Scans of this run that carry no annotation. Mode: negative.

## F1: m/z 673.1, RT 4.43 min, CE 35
428.4	56
468.5	87
488.5	64
508.5	58
512.5	59
532.5	77
552.6	73
592.5	100
632.7	73
652.6	77

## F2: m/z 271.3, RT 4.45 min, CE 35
168.4	20
186.4	39
190.7	18
204.5	43
210.3	30
224.6	100
225.5	26
234.8	18
250.4	37
268.5	38

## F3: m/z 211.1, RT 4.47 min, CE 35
136.4	30
142.3	30
150.2	21
155.4	32
166.3	63
170.4	41
173.0	40
174.4	28
182.3	35
190.5	100

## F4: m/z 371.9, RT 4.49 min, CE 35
163.4	5
207.4	4
208.3	5
280.3	4
311.5	6
331.3	6
337.6	5
351.4	11
353.3	40
371.5	100

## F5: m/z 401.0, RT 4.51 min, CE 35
230.3	46
256.4	59
276.5	42
300.3	46
314.2	46
316.5	68
340.4	92
354.5	46
360.5	97
380.4	100

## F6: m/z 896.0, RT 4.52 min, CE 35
308.6	39
326.6	56
424.0	42
448.0	75
477.7	100
500.5	67
583.7	44
604.8	42
607.7	44
691.7	44

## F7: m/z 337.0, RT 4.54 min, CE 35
166.6	32
188.5	19
204.4	38
232.3	50
252.5	22
256.5	21
276.5	31
296.6	23
316.4	100
318.4	58

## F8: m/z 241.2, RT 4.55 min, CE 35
116.3	30
130.3	26
132.5	69
154.2	67
156.3	26
168.3	27
176.3	22
180.3	44
196.4	69
220.6	100

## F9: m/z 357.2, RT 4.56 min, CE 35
162.5	61
192.3	100
193.3	58
270.2	9
292.3	4
296.0	9
311.0	7
316.4	14

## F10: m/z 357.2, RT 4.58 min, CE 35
162.5	52
164.5	18
192.4	100
193.3	19
193.9	20
299.7	5

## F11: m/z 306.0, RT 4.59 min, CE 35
122.5	59
132.0	91
155.2	71
163.0	65
181.1	97
221.4	76
237.7	88
261.5	71
267.7	53
285.5	100

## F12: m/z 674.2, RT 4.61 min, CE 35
316.4	8
356.4	11
372.7	10
449.6	9
465.5	8
472.7	100
533.5	9
613.7	14
633.6	9
653.8	9

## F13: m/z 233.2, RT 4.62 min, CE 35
120.1	4
164.1	3
186.5	30
192.2	3
204.5	4
212.5	10
214.3	100
215.3	11

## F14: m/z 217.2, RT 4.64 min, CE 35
128.3	18
132.4	18
152.2	32
156.2	72
160.2	14
168.4	24
170.6	44
176.3	40
188.5	14
196.4	100

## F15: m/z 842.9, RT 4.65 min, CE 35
304.5	35
348.8	52
378.2	40
496.5	38
548.6	100
616.8	40
618.6	46
638.6	37
722.6	46
782.7	38

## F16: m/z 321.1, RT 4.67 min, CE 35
148.3	21
168.5	27
216.5	39
236.3	22
240.3	28
254.5	21
260.4	47
274.2	18
280.4	21
300.4	100

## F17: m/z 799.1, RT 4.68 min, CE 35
308.2	55
352.3	52
398.4	76
436.2	58
442.2	55
472.9	82
554.6	73
592.5	100
632.7	55
658.7	91

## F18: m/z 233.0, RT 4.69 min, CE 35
116.4	7
166.5	10
168.3	6
172.5	9
185.3	17
186.6	28
187.3	14
192.4	14
212.6	8
214.4	100

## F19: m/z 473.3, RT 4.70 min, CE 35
256.3	100

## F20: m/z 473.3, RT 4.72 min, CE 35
472.7	100

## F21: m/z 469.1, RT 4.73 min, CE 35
304.5	99
316.4	40
324.3	45
344.4	100
364.6	32
368.4	60
388.4	41
408.4	68
428.4	69
448.4	66

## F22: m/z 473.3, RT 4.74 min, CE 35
472.7	100
473.8	2

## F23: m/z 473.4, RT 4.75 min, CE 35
204.6	51
442.7	20
456.6	100

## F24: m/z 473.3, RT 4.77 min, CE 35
472.7	100

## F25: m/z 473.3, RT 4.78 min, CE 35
472.8	100

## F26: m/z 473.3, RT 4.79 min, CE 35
472.7	100

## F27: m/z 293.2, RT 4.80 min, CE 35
112.3	12
177.2	14
192.4	30
208.6	16
232.5	16
235.5	15
248.7	31
252.3	21
272.5	37
274.2	100

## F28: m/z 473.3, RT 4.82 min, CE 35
328.4	100

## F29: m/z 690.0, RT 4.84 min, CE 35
363.2	30
372.4	33
375.3	37
406.6	30
425.5	31
465.4	35
473.7	78
474.7	85
545.5	33
689.6	100

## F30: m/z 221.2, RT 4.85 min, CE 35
104.3	19
132.3	49
154.4	100
156.4	57
172.4	31
174.3	20
176.4	21
180.4	57
192.4	56
200.3	45

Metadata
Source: Mus musculus
MS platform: ABI Sciex 5500 QTrap
Time: embryonic day 18.5
Material: embryonic eye lens
Method: EMS with IDA, negative mode, C18
Genotype: wild type
Run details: sample source: Eye lens tissue; chromatography: Reversed phase; Thermo Accucore C18 (100 x 4.6mm, 2um)
Title: Deficiency in glutathione peroxidase 4 (GPX4) results in abnormal lens development and newborn cataract
